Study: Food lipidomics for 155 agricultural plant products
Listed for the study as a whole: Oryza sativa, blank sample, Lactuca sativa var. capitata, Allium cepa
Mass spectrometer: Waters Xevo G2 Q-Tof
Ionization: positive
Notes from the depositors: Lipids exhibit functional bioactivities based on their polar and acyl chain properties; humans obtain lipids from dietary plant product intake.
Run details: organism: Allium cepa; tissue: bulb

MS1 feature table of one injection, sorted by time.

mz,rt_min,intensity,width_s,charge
367.338,9.77,3.8e2,1,-
190.956,9.78,8.8e2,1,-
713.489,9.78,3.3e2,1,-
982.874,9.78,3.6e2,2,-
906.840,9.79,4.5e2,3,-
693.470,9.79,4.4e2,3,-
398.377,9.79,4.7e2,1,-
671.456,9.79,3.7e2,2,-
573.490,9.79,3.2e2,3,-
199.171,9.79,3.0e2,5,-
671.466,9.79,3.1e2,4,-
688.495,9.80,8.8e2,2,-
710.476,9.80,4.8e2,2,-
392.286,9.80,3.6e2,4,-
111.092,9.81,3.3e2,2,-
167.035,9.81,6.7e2,3,-
690.507,9.81,6.2e2,3,-
170.135,9.82,8.2e2,4,-
933.869,9.82,7.7e2,2,-
907.861,9.82,3.2e2,3,-
1012.934,9.82,4.3e2,1,-
872.578,9.82,3.0e2,2,-
241.207,9.82,2.9e2,3,-
696.660,9.83,9.7e2,1,-
689.512,9.83,5.5e2,5,-
716.517,9.83,5.3e2,2,-
784.596,9.83,2.9e2,2,-
971.857,9.83,7.2e2,2,-
714.509,9.83,5.8e2,2,-
971.885,9.84,7.4e2,4,-
695.457,9.84,3.0e2,2,-
638.679,9.84,5.4e2,3,-
279.157,9.85,6.0e2,6,-
241.202,9.85,4.6e2,4,-
1011.873,9.85,4.3e2,1,-
207.159,9.85,4.2e2,3,-
190.962,9.85,7.9e2,2,-
710.478,9.85,6.4e2,2,1
1375.301,9.85,4.6e2,3,1
972.897,9.85,3.2e2,3,-
171.152,9.86,5.6e2,2,-
714.494,9.86,3.8e2,2,-
111.094,9.86,2.8e2,2,-
933.879,9.87,6.5e2,4,-
712.497,9.87,4.7e2,4,-
693.444,9.88,6.0e2,3,-
392.291,9.88,5.5e2,5,-
690.504,9.88,4.7e2,3,-
1059.988,9.88,3.6e2,1,-
737.688,9.88,3.1e2,1,-
190.958,9.89,9.0e2,3,-
1142.028,9.89,3.0e2,2,-
188.957,9.89,8.8e2,4,-
738.716,9.89,3.3e2,2,-
130.049,9.89,3.9e2,2,-
858.790,9.89,2.8e2,2,-
976.988,9.90,3.2e2,1,-
932.869,9.90,8.2e2,2,-
689.501,9.90,5.1e2,2,-
1148.868,9.91,4.2e2,3,-
692.523,9.91,3.8e2,1,-
970.889,9.91,3.2e2,2,-
784.579,9.91,3.0e2,1,-
984.900,9.92,5.2e2,2,-
1376.315,9.92,3.0e2,2,-
1441.426,9.92,3.0e2,2,-
1145.852,9.92,6.0e2,5,-
167.036,9.92,5.5e2,4,-
691.524,9.92,4.4e2,2,-
715.520,9.92,4.3e2,2,-
1099.028,9.92,3.2e2,2,-
871.575,9.92,3.5e2,5,-
961.884,9.92,3.2e2,3,-
932.842,9.93,3.2e2,3,-
1147.876,9.94,8.4e2,2,-
241.202,9.94,3.9e2,2,-
1099.006,9.94,3.3e2,4,-
999.901,9.95,6.9e2,4,-
690.513,9.95,6.7e2,6,-
190.959,9.95,8.8e2,5,-
1060.014,9.95,5.9e2,3,-
712.499,9.95,3.8e2,4,1
392.294,9.95,3.5e2,3,-
984.884,9.95,2.8e2,2,1
859.809,9.96,3.5e2,2,-
960.873,9.96,6.0e2,2,-
190.963,9.96,5.0e2,2,-
696.676,9.96,4.2e2,3,-
1000.919,9.96,3.9e2,2,-
963.839,9.96,3.9e2,3,-
671.466,9.97,5.4e2,2,-
1000.935,9.97,6.6e2,2,-
171.147,9.98,5.0e2,2,-
392.283,9.98,4.4e2,2,-
1058.007,9.99,9.1e2,1,-
338.344,9.99,5.7e2,3,-
1227.137,9.99,4.7e2,3,-
170.126,10.00,8.3e2,3,-
690.500,10.00,7.0e2,4,-
169.129,10.00,3.0e2,2,-
